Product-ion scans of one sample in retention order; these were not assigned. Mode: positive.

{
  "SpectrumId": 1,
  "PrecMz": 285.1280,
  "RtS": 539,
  "m_z": [113.0593, 115.9585, 127.0613, 194.8655, 215.8895, 222.8622, 262.8828, 281.8837, 283.1088, 285.1309],
  "height": [23, 17, 15, 13, 21, 22, 16, 25, 18, 100]
}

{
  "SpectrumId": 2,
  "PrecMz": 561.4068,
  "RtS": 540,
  "m_z": [117.0917, 159.1332, 168.0757, 233.1158, 249.1091, 395.3595, 447.3066, 559.4641, 559.5157, 561.4133],
  "height": [7, 8, 10, 8, 7, 7, 8, 8, 20, 100]
}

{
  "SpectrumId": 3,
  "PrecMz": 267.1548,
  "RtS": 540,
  "m_z": [179.0703, 209.0712, 249.1415, 249.2076, 265.1452, 267.1550],
  "height": [11, 39, 26, 18, 18, 100]
}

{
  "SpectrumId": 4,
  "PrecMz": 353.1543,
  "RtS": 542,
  "m_z": [173.1530, 242.8259, 253.9452, 319.1578, 333.1657, 333.2093, 335.1825, 351.2215, 353.1552],
  "height": [15, 13, 4, 15, 11, 14, 9, 11, 100]
}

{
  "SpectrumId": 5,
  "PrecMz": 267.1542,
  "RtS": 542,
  "m_z": [164.0848, 189.1290, 196.9199, 226.2508, 250.1418, 267.1550],
  "height": [11, 12, 4, 18, 10, 100]
}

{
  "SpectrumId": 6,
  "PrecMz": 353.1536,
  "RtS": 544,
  "m_z": [115.9655, 117.0877, 197.0101, 351.1717, 351.2175, 353.1567],
  "height": [11, 16, 11, 15, 26, 100]
}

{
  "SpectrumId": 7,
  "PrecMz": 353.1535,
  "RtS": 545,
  "m_z": [208.8497, 311.1544, 333.2098, 351.1241, 351.2138],
  "height": [10, 29, 45, 52, 100]
}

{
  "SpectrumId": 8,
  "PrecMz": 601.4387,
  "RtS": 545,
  "m_z": [118.0981, 179.0650, 185.1383, 313.2481, 317.1732, 318.1692, 318.1766, 395.4072, 412.3718, 601.4454],
  "height": [18, 19, 20, 18, 73, 30, 23, 21, 28, 100]
}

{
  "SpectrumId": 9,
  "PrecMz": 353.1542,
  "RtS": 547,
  "m_z": [103.0742, 109.0147, 137.0907, 159.0801, 175.1291, 184.8913, 198.8808, 333.1981, 351.2101, 353.1561],
  "height": [9, 12, 11, 10, 12, 13, 12, 9, 21, 100]
}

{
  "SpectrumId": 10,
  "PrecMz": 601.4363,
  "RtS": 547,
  "m_z": [87.0428, 285.1429, 293.2129, 317.1727, 317.2144, 393.1008, 411.3621, 412.3669, 413.3672, 601.4370],
  "height": [9, 9, 9, 51, 9, 10, 100, 36, 12, 20]
}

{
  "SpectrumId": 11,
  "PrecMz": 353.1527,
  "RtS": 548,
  "m_z": [292.3576, 293.1720, 333.1618, 337.1064, 351.1663, 351.2219, 353.1553],
  "height": [9, 14, 12, 10, 13, 17, 100]
}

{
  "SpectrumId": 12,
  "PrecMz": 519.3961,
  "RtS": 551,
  "m_z": [158.9643, 190.8990, 205.0727, 263.1622, 264.1644, 290.8267, 435.4645, 468.2584, 517.4068, 519.4000],
  "height": [21, 14, 22, 76, 23, 21, 15, 18, 16, 100]
}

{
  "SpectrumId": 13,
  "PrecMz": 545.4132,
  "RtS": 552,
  "m_z": [134.9444, 166.1263, 203.1409, 233.1148, 263.1679, 264.1721, 291.1860, 500.8021, 543.4179, 545.4141],
  "height": [35, 23, 25, 75, 28, 41, 28, 22, 42, 100]
}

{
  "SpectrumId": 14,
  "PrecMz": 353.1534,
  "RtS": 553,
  "m_z": [115.9629, 226.9510, 305.9348, 335.1935, 336.1932, 351.1709, 351.2155, 353.1582],
  "height": [11, 11, 13, 8, 12, 13, 13, 100]
}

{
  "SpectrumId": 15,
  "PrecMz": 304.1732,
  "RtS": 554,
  "m_z": [113.0352, 113.0596, 113.0797, 114.0623, 163.1196, 193.8719, 210.8893, 249.1667, 257.9055, 288.1477],
  "height": [14, 100, 26, 30, 22, 20, 13, 21, 16, 16]
}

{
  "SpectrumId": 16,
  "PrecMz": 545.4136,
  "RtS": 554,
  "m_z": [167.0678, 196.1412, 197.1242, 200.0935, 213.1423, 261.1490, 323.1768, 410.9009, 542.3196, 543.4750],
  "height": [92, 75, 69, 92, 89, 94, 86, 78, 100, 89]
}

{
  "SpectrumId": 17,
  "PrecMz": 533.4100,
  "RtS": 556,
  "m_z": [279.2321, 365.1333, 365.1599, 427.2764, 496.2638, 503.8745, 531.1769, 531.3055, 531.3957, 533.4174],
  "height": [28, 30, 21, 28, 22, 28, 27, 23, 45, 100]
}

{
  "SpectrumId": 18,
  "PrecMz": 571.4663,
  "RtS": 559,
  "m_z": [80.9478, 111.0807, 185.1350, 239.1651, 255.0950, 261.1411, 265.1542, 267.1913, 411.3652, 412.3606],
  "height": [15, 16, 13, 18, 15, 29, 13, 15, 100, 29]
}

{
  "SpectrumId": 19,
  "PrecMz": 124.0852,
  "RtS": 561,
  "m_z": [123.0923, 123.8559, 123.9698, 124.0336, 124.0532, 124.0859],
  "height": [11, 7, 9, 20, 8, 100]
}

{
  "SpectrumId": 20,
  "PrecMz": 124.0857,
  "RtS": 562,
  "m_z": [105.9528, 124.0859],
  "height": [5, 100]
}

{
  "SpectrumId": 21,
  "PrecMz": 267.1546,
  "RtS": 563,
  "m_z": [161.0705, 213.1301, 221.1677, 251.1630, 267.1564],
  "height": [12, 14, 4, 12, 100]
}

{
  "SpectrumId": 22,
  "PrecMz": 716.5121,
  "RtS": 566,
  "m_z": [115.1157, 173.1523, 195.1490, 447.2859, 564.3863, 599.4564, 642.4449, 679.4837, 713.4839, 713.5397],
  "height": [67, 100, 31, 43, 35, 31, 32, 32, 30, 32]
}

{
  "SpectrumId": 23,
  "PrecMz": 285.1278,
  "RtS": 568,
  "m_z": [181.0794, 222.8591, 233.0027, 233.8942, 242.2858, 259.1953, 261.8987, 269.2330, 285.1308],
  "height": [10, 19, 26, 14, 22, 27, 21, 23, 100]
}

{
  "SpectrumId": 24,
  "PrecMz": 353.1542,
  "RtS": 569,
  "m_z": [149.0408, 175.1358, 195.1240, 221.1174, 294.2161, 297.1646, 337.0916, 351.1813, 351.2101, 353.1567],
  "height": [11, 8, 10, 7, 9, 7, 8, 6, 21, 100]
}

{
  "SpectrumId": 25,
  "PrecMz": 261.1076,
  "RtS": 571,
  "m_z": [113.0391, 261.1100],
  "height": [23, 100]
}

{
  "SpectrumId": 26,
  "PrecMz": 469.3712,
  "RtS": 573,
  "m_z": [173.1501, 178.1197, 239.2329, 267.1100, 301.0530, 358.0287, 392.1221, 420.9762, 467.3477, 469.3741],
  "height": [21, 36, 32, 18, 19, 23, 29, 18, 32, 100]
}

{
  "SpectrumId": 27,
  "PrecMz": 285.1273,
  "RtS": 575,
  "m_z": [80.9478, 113.0646, 216.9382, 240.2258, 249.1157, 267.0872, 269.0403, 283.1522],
  "height": [78, 100, 84, 94, 44, 66, 75, 78]
}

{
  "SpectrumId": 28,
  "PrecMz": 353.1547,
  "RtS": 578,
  "m_z": [175.1343, 216.9206, 226.9596, 243.1918, 251.1314, 281.1618, 308.1992, 351.1763, 351.2163, 353.1568],
  "height": [10, 6, 9, 8, 10, 6, 9, 9, 18, 100]
}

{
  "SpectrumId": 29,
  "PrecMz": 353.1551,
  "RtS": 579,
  "m_z": [82.9470, 108.0809, 179.0058, 218.9138, 297.1508, 297.2401, 302.3052, 308.2237, 351.2136, 353.1575],
  "height": [9, 10, 9, 10, 9, 6, 8, 6, 21, 100]
}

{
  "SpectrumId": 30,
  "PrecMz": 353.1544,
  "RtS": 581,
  "m_z": [216.9223, 265.1574, 281.1685, 333.1689, 333.2052, 335.2586, 340.8534, 351.1214, 351.2113, 353.1580],
  "height": [9, 11, 7, 6, 10, 7, 5, 5, 18, 100]
}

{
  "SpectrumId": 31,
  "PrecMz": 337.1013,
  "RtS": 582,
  "m_z": [80.9496, 233.0574, 255.0727, 267.1588, 279.1186, 281.1718, 296.0979, 335.1816, 335.2208, 337.1045],
  "height": [3, 3, 4, 4, 3, 3, 3, 5, 12, 100]
}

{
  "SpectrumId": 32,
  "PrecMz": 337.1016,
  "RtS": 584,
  "m_z": [267.1360, 335.0508, 335.1932, 337.1032],
  "height": [5, 5, 8, 100]
}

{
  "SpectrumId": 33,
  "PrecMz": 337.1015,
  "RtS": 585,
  "m_z": [123.0836, 268.9945, 282.9311, 289.1383, 324.2437, 334.2639, 335.1685, 335.2232, 335.3279, 337.1043],
  "height": [7, 4, 10, 5, 8, 3, 9, 6, 5, 100]
}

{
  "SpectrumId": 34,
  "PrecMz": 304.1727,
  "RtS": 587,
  "m_z": [113.0586, 114.0641, 124.0909, 202.0443, 209.1254, 251.9116, 259.0607, 281.8936, 287.1525, 302.1771],
  "height": [100, 11, 12, 14, 11, 17, 10, 12, 14, 10]
}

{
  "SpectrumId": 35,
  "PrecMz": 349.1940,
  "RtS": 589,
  "m_z": [80.9460, 113.0613, 159.0650, 222.9780, 281.0950, 281.1251, 302.7971, 313.0851, 347.1832, 349.1924],
  "height": [35, 74, 45, 40, 46, 32, 35, 40, 32, 100]
}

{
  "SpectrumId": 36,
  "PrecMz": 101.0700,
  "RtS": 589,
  "m_z": [76.4852, 101.0705],
  "height": [3, 100]
}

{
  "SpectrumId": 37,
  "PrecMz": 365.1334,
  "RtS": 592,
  "m_z": [168.1399, 206.8937, 238.1929, 299.8587, 308.1608, 331.1581, 349.2469, 363.2094, 363.2781, 365.1360],
  "height": [5, 7, 8, 9, 6, 9, 8, 7, 6, 100]
}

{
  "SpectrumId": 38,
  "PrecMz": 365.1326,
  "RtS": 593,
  "m_z": [80.9568, 90.9769, 99.0840, 196.8274, 197.0678, 298.9765, 309.1264, 348.1907, 363.2197, 365.1355],
  "height": [9, 9, 9, 8, 8, 8, 9, 11, 9, 100]
}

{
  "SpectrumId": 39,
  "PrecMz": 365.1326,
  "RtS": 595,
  "m_z": [80.9442, 147.1167, 203.9026, 226.9536, 231.9703, 278.9655, 279.1652, 298.8664, 321.8599, 365.1356],
  "height": [8, 8, 7, 8, 11, 8, 8, 8, 9, 100]
}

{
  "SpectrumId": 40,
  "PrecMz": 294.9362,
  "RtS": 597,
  "m_z": [90.9370, 90.9758, 91.0149, 158.9646, 159.9730, 226.9236, 226.9488, 227.8576],
  "height": [20, 23, 20, 45, 13, 17, 100, 6]
}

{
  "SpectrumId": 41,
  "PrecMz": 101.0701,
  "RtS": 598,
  "m_z": [88.0247, 101.0708],
  "height": [11, 100]
}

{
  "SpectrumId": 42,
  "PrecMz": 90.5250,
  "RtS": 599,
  "m_z": [79.0191, 88.0204],
  "height": [100, 100]
}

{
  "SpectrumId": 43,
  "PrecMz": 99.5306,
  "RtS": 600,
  "m_z": [74.9327, 79.0199, 87.0048, 87.9725, 88.0221, 90.0071, 90.9485, 92.9459, 96.0100, 97.0266],
  "height": [29, 45, 37, 34, 100, 33, 28, 33, 43, 64]
}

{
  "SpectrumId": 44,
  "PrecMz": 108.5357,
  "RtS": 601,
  "m_z": [79.9958, 87.0058, 89.9372, 90.9466],
  "height": [56, 74, 50, 100]
}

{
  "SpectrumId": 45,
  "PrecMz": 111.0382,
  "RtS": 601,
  "m_z": [79.0195, 87.0058, 88.0246, 89.0048, 91.0036, 91.0264, 96.0081, 97.0320, 100.0340, 111.0397],
  "height": [55, 77, 71, 71, 61, 66, 100, 68, 76, 71]
}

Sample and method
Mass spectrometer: maXis
Run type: blank
Method: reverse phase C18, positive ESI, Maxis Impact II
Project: Lululemon clothes study
MassIVE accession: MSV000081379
